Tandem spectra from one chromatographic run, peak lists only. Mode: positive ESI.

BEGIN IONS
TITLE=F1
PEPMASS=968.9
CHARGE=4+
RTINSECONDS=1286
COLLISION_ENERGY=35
1248.3 100
1243.2 99
1237.3 87
953.2 85
956.0 77
951.4 75
928.5 62
949.4 61
1254.6 57
936.3 53
END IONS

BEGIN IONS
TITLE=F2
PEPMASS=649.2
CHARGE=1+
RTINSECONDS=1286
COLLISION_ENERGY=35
225.1 100
472.8 88
631.0 56
207.2 53
502.5 36
487.0 34
628.8 23
473.5 20
553.6 19
561.2 19
END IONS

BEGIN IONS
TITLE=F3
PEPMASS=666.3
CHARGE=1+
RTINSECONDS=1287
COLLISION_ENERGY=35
648.2 100
649.1 58
207.3 57
577.9 38
504.1 35
473.1 34
424.5 32
629.3 25
630.1 25
467.9 24
END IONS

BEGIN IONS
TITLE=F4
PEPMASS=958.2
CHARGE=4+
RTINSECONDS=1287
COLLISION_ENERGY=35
1234.0 100
1229.3 74
930.5 62
942.7 61
897.7 57
945.3 51
1240.1 47
921.6 42
922.6 40
1234.7 38
END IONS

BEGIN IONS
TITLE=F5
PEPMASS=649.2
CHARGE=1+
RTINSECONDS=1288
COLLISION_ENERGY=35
225.2 100
207.3 65
472.9 54
631.4 48
468.7 29
486.8 26
583.2 25
189.2 24
615.5 24
455.1 17
END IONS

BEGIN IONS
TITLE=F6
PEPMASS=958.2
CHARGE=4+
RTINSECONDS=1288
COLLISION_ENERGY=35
1234.1 100
1223.1 55
925.9 44
942.8 36
1240.4 35
1228.6 33
1210.7 29
1226.5 26
922.3 26
897.3 23
END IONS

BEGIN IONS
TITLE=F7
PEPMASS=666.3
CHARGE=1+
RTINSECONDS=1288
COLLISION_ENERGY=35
472.8 100
648.2 80
645.0 74
649.0 65
207.3 52
424.2 43
617.5 42
308.4 36
504.6 34
627.0 32
END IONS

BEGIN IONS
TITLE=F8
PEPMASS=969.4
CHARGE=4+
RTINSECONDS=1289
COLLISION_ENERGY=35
1248.5 100
1243.5 85
951.4 79
936.5 68
932.4 63
1242.6 59
940.2 55
953.4 54
949.3 45
956.1 43
END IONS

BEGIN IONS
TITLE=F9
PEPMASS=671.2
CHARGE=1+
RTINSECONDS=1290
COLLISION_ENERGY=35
347.2 100
495.1 28
451.2 6
509.0 5
332.1 4
END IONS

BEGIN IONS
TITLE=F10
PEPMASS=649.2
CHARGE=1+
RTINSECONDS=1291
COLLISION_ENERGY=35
225.0 100
472.7 96
207.1 61
631.0 53
561.2 44
583.0 34
454.7 34
247.1 32
605.1 24
437.2 20
END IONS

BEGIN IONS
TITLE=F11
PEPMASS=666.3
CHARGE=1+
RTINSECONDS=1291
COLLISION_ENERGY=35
630.6 100
648.8 81
628.9 77
424.8 72
207.2 68
502.7 67
509.0 63
650.3 59
627.5 54
472.3 51
END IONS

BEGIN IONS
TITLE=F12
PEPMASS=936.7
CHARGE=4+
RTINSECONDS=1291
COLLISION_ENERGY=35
1200.6 100
908.5 62
909.1 57
1211.3 55
1162.3 54
1168.6 42
912.8 42
1188.5 38
905.1 38
1205.5 35
END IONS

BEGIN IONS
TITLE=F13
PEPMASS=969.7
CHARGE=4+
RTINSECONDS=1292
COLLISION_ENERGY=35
953.7 100
1248.4 95
1243.5 79
1237.4 68
936.5 64
908.3 56
941.2 56
932.9 53
951.2 45
956.1 43
END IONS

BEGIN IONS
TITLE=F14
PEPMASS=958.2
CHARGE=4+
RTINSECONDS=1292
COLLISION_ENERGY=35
925.9 100
1223.2 92
942.8 82
1234.3 77
1158.6 61
1228.3 57
930.3 57
922.0 50
936.2 48
897.7 45
END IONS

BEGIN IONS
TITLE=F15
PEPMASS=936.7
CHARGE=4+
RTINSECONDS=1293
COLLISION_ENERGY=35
1211.3 100
1200.4 86
908.5 65
912.7 57
900.1 36
897.8 35
1116.2 33
1162.0 32
1168.2 30
916.0 29
END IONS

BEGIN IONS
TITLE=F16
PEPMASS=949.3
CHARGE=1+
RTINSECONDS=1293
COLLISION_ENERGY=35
834.8 100
890.2 68
812.5 63
717.6 58
723.2 46
556.9 43
931.6 32
632.5 30
905.4 26
838.3 23
END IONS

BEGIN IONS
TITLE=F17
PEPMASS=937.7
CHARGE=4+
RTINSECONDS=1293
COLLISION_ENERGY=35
1200.8 100
1211.8 98
904.8 66
909.2 51
912.9 47
1206.4 47
1198.0 42
919.3 40
900.2 39
908.5 35
END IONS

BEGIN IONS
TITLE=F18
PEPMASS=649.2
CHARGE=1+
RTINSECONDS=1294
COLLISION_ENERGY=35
617.1 100
487.1 70
631.2 50
638.5 40
552.3 39
207.3 38
621.3 38
399.1 36
548.5 34
383.3 33
END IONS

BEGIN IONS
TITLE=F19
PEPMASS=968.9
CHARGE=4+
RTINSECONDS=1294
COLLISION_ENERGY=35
953.7 100
1243.5 76
1248.6 76
951.5 56
956.4 50
908.4 46
1237.0 46
932.9 45
1231.5 40
1168.0 39
END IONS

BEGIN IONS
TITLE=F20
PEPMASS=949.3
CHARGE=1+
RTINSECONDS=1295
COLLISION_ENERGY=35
924.8 100
931.5 28
895.1 25
787.5 22
935.9 21
563.9 20
520.6 13
END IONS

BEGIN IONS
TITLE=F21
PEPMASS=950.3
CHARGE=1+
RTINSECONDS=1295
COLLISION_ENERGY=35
934.0 100
911.6 59
891.0 50
918.4 46
902.6 30
910.7 30
903.7 28
593.3 25
787.7 22
755.6 21
END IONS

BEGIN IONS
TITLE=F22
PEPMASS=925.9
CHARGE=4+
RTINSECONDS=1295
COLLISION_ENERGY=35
1197.4 100
1186.2 77
898.2 63
910.7 47
1157.1 47
1183.7 45
902.0 44
897.2 43
1148.0 38
1137.6 38
END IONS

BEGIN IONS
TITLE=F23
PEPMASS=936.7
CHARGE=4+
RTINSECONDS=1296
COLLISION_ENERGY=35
1200.4 100
1211.2 87
908.8 82
886.4 75
1216.8 70
921.5 65
908.0 61
1206.4 60
1205.7 59
1116.6 59
END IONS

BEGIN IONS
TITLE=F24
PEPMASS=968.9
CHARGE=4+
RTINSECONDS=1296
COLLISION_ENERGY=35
953.3 100
1243.0 71
951.4 70
1248.5 51
1237.2 49
936.4 44
932.1 44
955.8 44
1254.2 42
948.9 35
END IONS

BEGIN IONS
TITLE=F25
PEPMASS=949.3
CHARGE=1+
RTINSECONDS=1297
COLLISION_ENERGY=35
916.9 100
401.8 66
682.3 60
341.2 43
636.8 31
686.8 26
551.4 25
607.8 25
913.1 19
696.3 19
END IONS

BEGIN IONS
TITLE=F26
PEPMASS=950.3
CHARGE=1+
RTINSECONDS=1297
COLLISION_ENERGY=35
934.3 100
916.3 83
927.8 41
598.9 32
918.4 31
932.2 30
909.2 21
937.2 19
810.8 15
754.3 11
END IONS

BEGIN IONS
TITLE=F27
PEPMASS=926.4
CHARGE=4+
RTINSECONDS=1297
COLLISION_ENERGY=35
1197.1 100
1186.3 49
901.7 45
1183.5 36
898.0 30
1191.4 29
1185.6 26
1202.4 26
893.5 24
910.8 22
END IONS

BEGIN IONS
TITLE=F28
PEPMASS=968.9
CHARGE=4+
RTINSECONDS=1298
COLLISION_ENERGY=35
1243.3 100
953.5 96
932.6 95
1248.5 71
936.8 69
940.2 58
951.7 57
956.1 55
908.2 38
1244.3 36
END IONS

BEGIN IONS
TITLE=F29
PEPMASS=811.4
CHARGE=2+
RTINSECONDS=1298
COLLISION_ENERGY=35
736.7 100
680.2 56
737.4 21
1165.5 15
666.1 13
723.0 12
788.6 12
681.0 11
793.5 10
1164.5 10
END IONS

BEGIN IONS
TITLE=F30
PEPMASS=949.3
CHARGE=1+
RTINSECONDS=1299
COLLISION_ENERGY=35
887.4 100
907.2 92
739.9 84
798.3 68
905.7 53
687.6 31
922.9 27
878.5 24
757.0 23
298.6 23
END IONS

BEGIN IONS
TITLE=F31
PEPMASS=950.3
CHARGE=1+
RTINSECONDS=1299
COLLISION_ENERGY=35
925.7 100
631.9 98
855.0 69
898.5 64
788.2 39
828.4 27
770.2 27
737.0 17
659.2 17
931.6 16
END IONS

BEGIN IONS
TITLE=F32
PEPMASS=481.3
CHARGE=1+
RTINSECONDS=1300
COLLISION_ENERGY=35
445.2 100
371.2 95
463.2 30
303.2 17
427.3 14
409.3 2
END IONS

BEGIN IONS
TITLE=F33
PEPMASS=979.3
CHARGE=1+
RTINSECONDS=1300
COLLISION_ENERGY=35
961.1 100
954.5 85
907.4 68
703.6 44
862.3 33
943.0 33
936.2 33
700.9 32
850.4 31
939.8 29
END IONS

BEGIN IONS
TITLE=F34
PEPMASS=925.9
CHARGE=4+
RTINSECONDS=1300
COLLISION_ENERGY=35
1185.8 100
1197.4 94
889.6 64
893.6 59
897.7 56
1154.2 49
1137.9 43
910.5 42
1202.7 40
1201.9 39
END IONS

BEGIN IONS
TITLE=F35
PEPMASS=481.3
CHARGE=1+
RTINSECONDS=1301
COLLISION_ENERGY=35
445.2 100
371.2 83
463.2 30
303.3 22
427.2 16
444.5 7
END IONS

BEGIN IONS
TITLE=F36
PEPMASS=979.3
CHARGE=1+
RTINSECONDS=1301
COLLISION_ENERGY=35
937.9 100
922.5 63
942.7 45
961.3 44
947.1 37
817.2 28
913.1 26
963.4 18
793.4 10
END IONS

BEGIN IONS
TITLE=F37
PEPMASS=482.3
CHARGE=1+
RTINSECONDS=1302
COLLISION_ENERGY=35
446.2 100
372.3 76
464.3 37
371.2 17
304.4 15
428.1 12
303.5 10
410.2 10
454.5 4
374.2 3
END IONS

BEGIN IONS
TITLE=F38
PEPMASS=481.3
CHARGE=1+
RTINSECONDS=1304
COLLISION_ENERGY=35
445.3 100
371.2 85
463.2 33
427.2 18
303.2 17
END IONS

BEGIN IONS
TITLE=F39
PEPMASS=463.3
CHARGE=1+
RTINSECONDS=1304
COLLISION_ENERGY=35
427.2 100
301.2 50
409.3 38
445.3 36
303.2 8
329.3 4
299.3 3
END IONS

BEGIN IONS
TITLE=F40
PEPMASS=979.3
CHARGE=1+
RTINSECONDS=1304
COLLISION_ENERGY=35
965.7 100
928.0 89
917.9 89
945.2 48
961.3 47
921.3 31
876.5 31
796.4 15
845.5 15
339.3 12
END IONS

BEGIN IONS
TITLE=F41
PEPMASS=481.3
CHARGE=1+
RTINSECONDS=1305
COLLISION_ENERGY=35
445.1 100
371.2 88
463.2 27
303.2 22
427.2 18
409.3 2
END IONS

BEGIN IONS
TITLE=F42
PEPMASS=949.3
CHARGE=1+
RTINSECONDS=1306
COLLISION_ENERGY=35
905.2 100
832.3 69
773.2 39
863.9 33
917.1 32
617.6 31
792.7 24
424.9 19
551.0 11
931.6 10
END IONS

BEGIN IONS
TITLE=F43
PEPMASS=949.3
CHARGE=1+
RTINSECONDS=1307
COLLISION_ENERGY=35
867.2 100
776.2 52
429.8 43
932.0 43
846.3 40
913.2 37
788.5 27
773.4 24
488.2 19
678.5 18
END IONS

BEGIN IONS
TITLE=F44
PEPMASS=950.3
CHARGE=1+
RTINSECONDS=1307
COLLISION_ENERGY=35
552.1 100
932.6 84
479.1 45
360.3 45
706.8 39
744.3 38
615.1 30
925.2 24
741.5 22
643.5 21
END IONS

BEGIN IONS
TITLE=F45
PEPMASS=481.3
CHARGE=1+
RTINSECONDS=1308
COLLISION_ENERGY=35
445.2 100
371.2 80
463.2 30
427.3 14
303.3 14
END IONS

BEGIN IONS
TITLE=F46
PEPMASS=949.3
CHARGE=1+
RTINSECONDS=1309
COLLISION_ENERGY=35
931.2 100
773.2 69
715.5 67
931.9 53
END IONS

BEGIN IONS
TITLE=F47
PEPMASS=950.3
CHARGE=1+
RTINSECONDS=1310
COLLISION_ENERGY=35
409.9 100
932.3 91
918.1 63
888.0 49
929.3 46
922.5 43
740.6 26
852.7 26
906.2 21
675.1 20
END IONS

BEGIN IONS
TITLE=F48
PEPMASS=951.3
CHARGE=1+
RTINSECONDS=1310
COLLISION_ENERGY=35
929.5 100
621.3 55
935.3 46
324.4 44
771.4 37
339.5 28
706.9 25
520.1 19
789.1 16
796.4 16
END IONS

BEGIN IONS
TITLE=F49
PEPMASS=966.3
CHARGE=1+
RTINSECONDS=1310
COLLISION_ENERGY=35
934.2 100
859.3 74
826.6 58
834.3 53
722.5 39
948.2 36
852.6 34
463.1 33
661.1 31
837.4 30
END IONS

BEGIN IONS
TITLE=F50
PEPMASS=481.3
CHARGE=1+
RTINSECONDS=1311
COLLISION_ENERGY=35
445.1 100
371.2 99
463.1 39
303.3 24
427.4 13
319.2 4
443.1 3
344.8 2
472.3 2
460.7 2
END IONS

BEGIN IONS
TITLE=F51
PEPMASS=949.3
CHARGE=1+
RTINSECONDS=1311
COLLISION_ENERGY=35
820.2 100
898.2 80
503.5 75
931.6 64
717.6 39
917.1 39
625.3 39
859.4 32
637.0 26
787.3 22
END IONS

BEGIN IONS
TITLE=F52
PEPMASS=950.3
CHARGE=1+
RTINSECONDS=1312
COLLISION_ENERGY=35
924.8 100
740.2 61
899.9 52
722.6 41
749.3 40
696.4 31
932.2 24
545.4 21
883.5 18
308.7 10
END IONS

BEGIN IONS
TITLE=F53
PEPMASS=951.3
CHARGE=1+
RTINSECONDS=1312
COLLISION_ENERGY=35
932.4 100
771.7 56
789.5 55
921.8 46
777.9 39
339.5 37
507.3 32
935.0 28
706.5 26
387.3 23
END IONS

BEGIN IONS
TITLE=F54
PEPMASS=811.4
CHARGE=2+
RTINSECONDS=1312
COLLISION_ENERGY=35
737.1 100
680.6 44
736.4 22
788.3 17
1165.5 17
723.1 14
679.9 13
666.2 11
1066.5 9
789.0 9
END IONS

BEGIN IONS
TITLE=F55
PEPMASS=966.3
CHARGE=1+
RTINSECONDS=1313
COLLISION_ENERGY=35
511.6 100
948.2 99
940.4 53
865.3 46
558.8 38
627.0 27
551.1 20
851.3 19
837.1 18
942.1 18
END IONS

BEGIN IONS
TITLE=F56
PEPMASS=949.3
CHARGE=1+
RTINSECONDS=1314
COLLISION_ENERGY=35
931.6 100
788.4 95
917.6 89
739.0 76
820.1 66
593.6 61
532.9 42
930.9 40
636.3 18
END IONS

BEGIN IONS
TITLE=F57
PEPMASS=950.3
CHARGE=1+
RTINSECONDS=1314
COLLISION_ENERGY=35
926.5 100
932.2 54
858.0 50
537.4 47
755.6 44
821.4 38
647.5 30
642.6 20
470.3 15
906.2 13
END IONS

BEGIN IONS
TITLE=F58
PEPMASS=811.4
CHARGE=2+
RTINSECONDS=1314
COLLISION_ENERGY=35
736.8 100
680.2 62
737.4 28
788.6 22
1165.5 20
666.3 15
722.8 14
681.0 14
1222.5 10
794.0 10
END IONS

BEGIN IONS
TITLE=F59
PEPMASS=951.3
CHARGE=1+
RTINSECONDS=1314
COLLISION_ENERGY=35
771.2 100
789.5 71
934.3 40
431.4 36
442.0 33
367.2 33
507.2 32
921.2 31
919.6 28
378.3 27
END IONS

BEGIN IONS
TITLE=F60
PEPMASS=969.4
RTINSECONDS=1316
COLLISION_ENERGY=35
953.4 100
932.1 78
951.3 68
955.9 66
940.9 45
936.9 44
939.7 43
911.8 35
913.6 35
933.1 32
END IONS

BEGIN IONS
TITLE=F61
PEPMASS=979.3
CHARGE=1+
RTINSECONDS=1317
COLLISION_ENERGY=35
915.8 100
948.1 75
913.7 68
907.2 63
893.2 50
962.9 38
642.5 33
479.6 30
359.0 28
782.7 27
END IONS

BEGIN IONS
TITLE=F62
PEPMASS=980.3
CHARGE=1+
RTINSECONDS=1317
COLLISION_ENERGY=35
860.7 100
926.9 70
966.9 51
940.1 50
660.0 37
347.6 27
961.2 26
836.2 26
491.1 25
782.8 21
END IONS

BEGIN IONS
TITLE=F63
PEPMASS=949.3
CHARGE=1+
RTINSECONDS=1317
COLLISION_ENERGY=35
786.3 100
820.3 64
787.3 42
781.6 25
908.6 24
931.4 24
921.0 20
583.9 9
917.5 8
568.2 8
END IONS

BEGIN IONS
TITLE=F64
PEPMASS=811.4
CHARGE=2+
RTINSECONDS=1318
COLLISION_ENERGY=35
736.8 100
680.2 50
737.4 27
788.5 22
1165.5 20
680.9 19
722.8 15
666.3 14
1164.6 10
1066.4 7
END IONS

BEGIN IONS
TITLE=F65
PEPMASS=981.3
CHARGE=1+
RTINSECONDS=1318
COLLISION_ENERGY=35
913.1 100
834.2 64
847.9 38
819.4 22
849.3 21
945.1 18
937.4 13
339.3 13
930.9 12
579.5 12
END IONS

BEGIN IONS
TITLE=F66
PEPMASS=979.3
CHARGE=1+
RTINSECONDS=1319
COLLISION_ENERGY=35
965.8 100
926.5 78
951.5 40
799.5 38
850.6 38
846.5 37
622.0 34
594.3 32
688.2 31
907.1 14
END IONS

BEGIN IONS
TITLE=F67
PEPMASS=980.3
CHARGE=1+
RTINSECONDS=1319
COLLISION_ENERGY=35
919.0 100
862.8 35
963.7 23
962.3 21
956.3 17
501.0 12
883.0 8
437.4 7
828.2 7
694.4 7
END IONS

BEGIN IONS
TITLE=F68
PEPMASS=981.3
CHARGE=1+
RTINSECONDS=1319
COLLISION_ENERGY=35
961.9 100
819.5 96
953.9 84
742.1 64
723.6 58
652.2 55
937.3 51
674.5 32
805.2 32
389.1 29
END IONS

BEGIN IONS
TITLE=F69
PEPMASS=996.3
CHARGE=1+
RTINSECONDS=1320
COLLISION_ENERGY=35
939.6 100
808.3 24
971.1 20
834.7 18
883.2 15
978.4 15
469.6 12
597.4 12
519.3 11
510.2 10
END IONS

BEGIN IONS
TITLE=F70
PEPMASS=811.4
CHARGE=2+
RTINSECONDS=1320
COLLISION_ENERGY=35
736.9 100
680.2 41
788.5 17
680.9 15
1165.5 14
722.8 13
666.2 11
793.6 8
1164.6 7
1066.4 6
END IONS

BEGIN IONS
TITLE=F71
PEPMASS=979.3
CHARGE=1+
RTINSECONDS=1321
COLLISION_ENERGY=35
587.8 100
834.2 79
912.8 74
917.5 67
846.6 56
803.3 52
END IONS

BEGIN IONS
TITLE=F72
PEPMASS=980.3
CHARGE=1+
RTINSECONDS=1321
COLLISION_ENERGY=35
918.6 100
948.2 99
903.1 64
480.4 50
339.3 37
390.3 30
502.2 29
347.2 27
944.1 21
958.6 18
END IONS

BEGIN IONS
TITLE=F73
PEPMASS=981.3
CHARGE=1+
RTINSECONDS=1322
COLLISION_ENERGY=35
955.9 100
847.1 67
802.8 62
531.1 59
389.2 50
877.5 47
873.8 42
949.5 33
312.9 23
819.3 16
END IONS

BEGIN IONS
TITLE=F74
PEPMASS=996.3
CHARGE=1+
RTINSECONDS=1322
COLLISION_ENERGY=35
977.5 100
946.9 74
858.3 26
939.8 21
930.8 16
967.3 15
946.3 11
802.3 7
638.5 7
963.6 4
END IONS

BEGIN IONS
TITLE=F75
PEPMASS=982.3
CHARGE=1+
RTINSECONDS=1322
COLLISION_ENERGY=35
965.3 100
726.3 77
950.2 63
937.9 47
964.5 44
429.0 38
675.1 31
666.0 31
876.5 28
657.0 24
END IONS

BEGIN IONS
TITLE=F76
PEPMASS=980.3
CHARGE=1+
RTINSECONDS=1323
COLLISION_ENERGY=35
955.3 100
966.3 89
967.1 54
389.0 40
704.9 36
390.2 34
641.1 27
872.6 21
818.5 14
347.1 14
END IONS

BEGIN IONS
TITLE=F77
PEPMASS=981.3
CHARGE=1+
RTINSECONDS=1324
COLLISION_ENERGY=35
819.3 100
942.2 42
945.2 23
962.3 19
940.5 19
963.5 15
341.1 14
949.5 14
877.4 13
623.7 12
END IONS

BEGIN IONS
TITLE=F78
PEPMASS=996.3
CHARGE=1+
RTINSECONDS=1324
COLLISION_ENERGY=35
832.1 100
493.2 52
878.7 45
842.4 39
841.6 35
640.3 26
674.1 24
834.2 21
487.3 17
654.4 15
END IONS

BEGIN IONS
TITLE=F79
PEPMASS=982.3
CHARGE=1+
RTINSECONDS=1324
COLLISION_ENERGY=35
819.5 100
932.3 98
953.7 91
906.6 65
886.6 60
798.6 50
785.1 44
511.6 41
787.2 38
670.7 37
END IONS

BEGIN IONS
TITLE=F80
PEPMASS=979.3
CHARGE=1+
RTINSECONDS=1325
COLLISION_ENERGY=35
930.9 100
817.1 54
533.0 50
649.4 46
962.4 32
658.0 19
END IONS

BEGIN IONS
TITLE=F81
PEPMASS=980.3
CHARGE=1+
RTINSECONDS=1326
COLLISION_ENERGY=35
968.2 100
966.8 64
918.7 59
939.0 52
965.6 50
913.8 38
807.0 25
963.2 24
535.5 24
898.8 17
END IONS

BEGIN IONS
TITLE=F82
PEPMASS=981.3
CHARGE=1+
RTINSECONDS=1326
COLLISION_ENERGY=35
819.4 100
625.4 78
428.9 65
502.1 60
885.2 58
339.9 55
964.4 47
904.2 45
693.0 39
874.3 39
END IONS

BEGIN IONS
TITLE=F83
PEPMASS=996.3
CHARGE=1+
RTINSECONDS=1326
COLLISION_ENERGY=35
955.0 100
978.2 58
427.2 51
586.8 48
880.3 48
522.1 43
814.4 37
679.5 34
842.7 31
976.6 31
END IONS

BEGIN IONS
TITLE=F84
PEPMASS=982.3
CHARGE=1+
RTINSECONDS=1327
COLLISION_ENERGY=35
810.0 100
442.2 63
428.9 56
820.3 46
740.3 43
945.9 42
478.2 39
514.5 37
615.5 37
644.7 34
END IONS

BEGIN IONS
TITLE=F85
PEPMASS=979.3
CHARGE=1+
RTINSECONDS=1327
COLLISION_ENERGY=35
959.5 100
641.0 94
926.4 92
479.0 81
938.2 68
963.5 63
961.3 47
649.0 44
935.4 40
785.2 34
END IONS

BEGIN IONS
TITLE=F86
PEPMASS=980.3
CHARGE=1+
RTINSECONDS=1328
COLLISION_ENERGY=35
804.2 100
939.5 75
769.6 47
663.6 46
732.0 45
428.1 43
954.9 43
541.2 38
467.6 28
799.7 26
END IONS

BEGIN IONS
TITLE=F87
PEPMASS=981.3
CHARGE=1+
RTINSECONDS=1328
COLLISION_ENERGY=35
693.4 100
963.6 72
553.6 45
729.8 45
831.9 37
657.9 36
443.1 35
819.4 32
831.0 30
467.2 28
END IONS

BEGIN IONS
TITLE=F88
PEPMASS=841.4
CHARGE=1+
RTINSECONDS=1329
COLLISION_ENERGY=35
809.2 100
647.2 51
684.1 33
652.1 31
679.2 25
626.3 22
791.3 12
522.1 9
670.1 8
490.2 7
END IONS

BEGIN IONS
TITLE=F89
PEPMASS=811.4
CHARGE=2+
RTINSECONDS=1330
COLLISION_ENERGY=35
737.1 100
680.3 65
736.4 22
788.5 20
1165.5 20
666.5 12
722.7 11
793.5 11
728.1 9
1164.5 9
END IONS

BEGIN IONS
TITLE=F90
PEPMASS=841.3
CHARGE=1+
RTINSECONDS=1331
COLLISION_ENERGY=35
809.1 100
647.2 56
684.1 34
652.3 31
679.2 30
626.3 26
791.3 11
629.2 8
522.2 6
490.1 6
END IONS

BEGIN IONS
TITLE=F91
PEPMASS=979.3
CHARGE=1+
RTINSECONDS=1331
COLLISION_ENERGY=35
937.8 100
965.7 78
918.3 71
941.8 60
958.5 52
963.3 50
947.2 41
417.7 34
640.2 32
945.0 29
END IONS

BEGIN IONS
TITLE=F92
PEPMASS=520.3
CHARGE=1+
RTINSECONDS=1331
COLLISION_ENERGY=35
504.0 100
501.9 76
439.1 75
424.5 66
456.3 50
454.7 47
503.2 44
473.9 42
417.4 39
492.3 36
END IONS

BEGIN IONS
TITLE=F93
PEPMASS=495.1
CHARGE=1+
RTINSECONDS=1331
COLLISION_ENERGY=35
333.0 100
END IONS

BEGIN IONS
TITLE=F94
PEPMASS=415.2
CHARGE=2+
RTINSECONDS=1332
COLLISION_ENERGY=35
406.2 100
END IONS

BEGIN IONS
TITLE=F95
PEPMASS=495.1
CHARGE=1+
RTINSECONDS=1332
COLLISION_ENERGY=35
333.1 100
END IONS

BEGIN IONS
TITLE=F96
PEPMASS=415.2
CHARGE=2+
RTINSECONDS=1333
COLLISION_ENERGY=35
406.2 100
END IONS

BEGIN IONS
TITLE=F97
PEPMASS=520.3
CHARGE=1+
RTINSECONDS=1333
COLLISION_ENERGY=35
502.1 100
503.3 51
424.5 44
438.8 35
423.4 35
384.1 34
336.3 27
357.7 26
333.0 24
390.4 20
END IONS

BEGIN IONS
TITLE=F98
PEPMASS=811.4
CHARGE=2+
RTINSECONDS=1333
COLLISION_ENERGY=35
736.8 100
680.2 50
737.4 32
788.5 24
1165.5 19
680.9 17
723.1 16
666.2 13
793.6 12
1222.6 9
END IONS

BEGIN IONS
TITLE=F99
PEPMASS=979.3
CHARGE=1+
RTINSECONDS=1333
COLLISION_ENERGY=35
946.5 100
934.2 83
947.6 75
913.9 65
817.5 55
961.0 54
910.6 48
787.6 35
375.1 18
456.2 5
END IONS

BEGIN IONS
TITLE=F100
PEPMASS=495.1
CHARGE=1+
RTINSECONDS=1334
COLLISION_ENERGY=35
333.0 100
END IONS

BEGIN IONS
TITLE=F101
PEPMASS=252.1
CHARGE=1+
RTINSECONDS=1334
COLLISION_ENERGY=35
234.0 100
206.1 97
END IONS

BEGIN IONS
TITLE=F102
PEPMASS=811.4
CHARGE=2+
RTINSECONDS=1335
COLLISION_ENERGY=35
736.7 100
680.2 55
737.5 29
722.9 24
788.6 23
1165.5 19
680.9 13
666.2 13
1164.6 10
1222.5 8
END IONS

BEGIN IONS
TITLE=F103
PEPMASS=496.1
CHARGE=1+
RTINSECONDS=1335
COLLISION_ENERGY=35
334.1 100
333.1 51
452.2 7
478.1 3
END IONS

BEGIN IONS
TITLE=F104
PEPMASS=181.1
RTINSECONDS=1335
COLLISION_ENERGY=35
163.2 100
125.1 3
END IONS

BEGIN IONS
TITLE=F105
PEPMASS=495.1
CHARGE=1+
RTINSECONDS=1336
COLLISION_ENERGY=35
333.1 100
END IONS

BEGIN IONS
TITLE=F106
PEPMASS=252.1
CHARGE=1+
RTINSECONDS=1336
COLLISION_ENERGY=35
206.1 100
233.9 95
END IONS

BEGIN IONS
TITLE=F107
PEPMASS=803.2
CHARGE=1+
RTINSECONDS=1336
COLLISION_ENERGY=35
333.1 100
729.3 29
309.2 22
736.8 19
673.0 18
767.5 17
495.4 13
318.2 13
641.2 12
308.5 11
END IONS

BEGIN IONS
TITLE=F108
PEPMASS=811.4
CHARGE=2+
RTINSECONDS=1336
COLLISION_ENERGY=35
736.8 100
680.2 61
737.5 31
1165.5 19
788.3 17
722.8 15
680.9 14
666.2 13
793.7 11
1164.5 9
END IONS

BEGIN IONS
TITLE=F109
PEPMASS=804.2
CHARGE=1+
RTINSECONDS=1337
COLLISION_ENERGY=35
729.2 100
333.2 82
729.9 55
738.5 49
786.3 38
334.1 34
715.8 33
791.5 31
673.0 30
323.2 26
END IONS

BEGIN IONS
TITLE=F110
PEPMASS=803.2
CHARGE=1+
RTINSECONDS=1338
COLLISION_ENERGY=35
333.1 100
309.3 39
729.2 20
771.4 15
308.7 15
496.0 14
495.1 14
318.2 13
736.6 10
672.9 10
END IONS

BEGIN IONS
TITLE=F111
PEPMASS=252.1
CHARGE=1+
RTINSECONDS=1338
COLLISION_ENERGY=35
234.0 100
206.1 93
END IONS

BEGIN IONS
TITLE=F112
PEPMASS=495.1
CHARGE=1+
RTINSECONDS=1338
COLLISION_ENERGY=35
333.1 100
451.2 17
END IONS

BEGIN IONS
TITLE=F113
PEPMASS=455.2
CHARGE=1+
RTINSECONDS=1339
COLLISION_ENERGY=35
437.1 100
231.1 45
291.2 36
419.0 31
207.1 29
189.1 21
315.1 20
297.2 19
333.1 12
436.5 10
END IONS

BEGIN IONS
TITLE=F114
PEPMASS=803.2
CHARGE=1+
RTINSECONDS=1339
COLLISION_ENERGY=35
333.1 100
496.3 54
309.0 52
737.3 26
785.3 26
495.4 24
672.7 20
593.1 13
318.0 12
765.2 9
END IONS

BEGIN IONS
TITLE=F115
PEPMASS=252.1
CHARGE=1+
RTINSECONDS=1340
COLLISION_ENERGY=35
206.1 100
234.1 92
END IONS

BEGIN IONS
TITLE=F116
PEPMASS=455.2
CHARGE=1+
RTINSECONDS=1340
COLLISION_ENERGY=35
437.1 100
231.0 58
291.1 49
207.1 40
419.2 33
189.2 29
297.1 25
315.1 17
249.0 11
333.0 9
END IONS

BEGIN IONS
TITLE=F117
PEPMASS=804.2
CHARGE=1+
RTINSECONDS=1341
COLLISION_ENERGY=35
334.1 100
729.7 66
792.7 58
497.3 56
496.2 50
333.0 46
779.5 45
772.8 34
786.2 29
781.2 28
END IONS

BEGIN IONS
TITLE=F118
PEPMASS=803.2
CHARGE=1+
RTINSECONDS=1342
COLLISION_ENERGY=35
333.2 100
496.3 82
309.1 27
780.9 14
729.3 12
553.7 9
677.1 9
785.3 9
788.1 8
759.2 8
END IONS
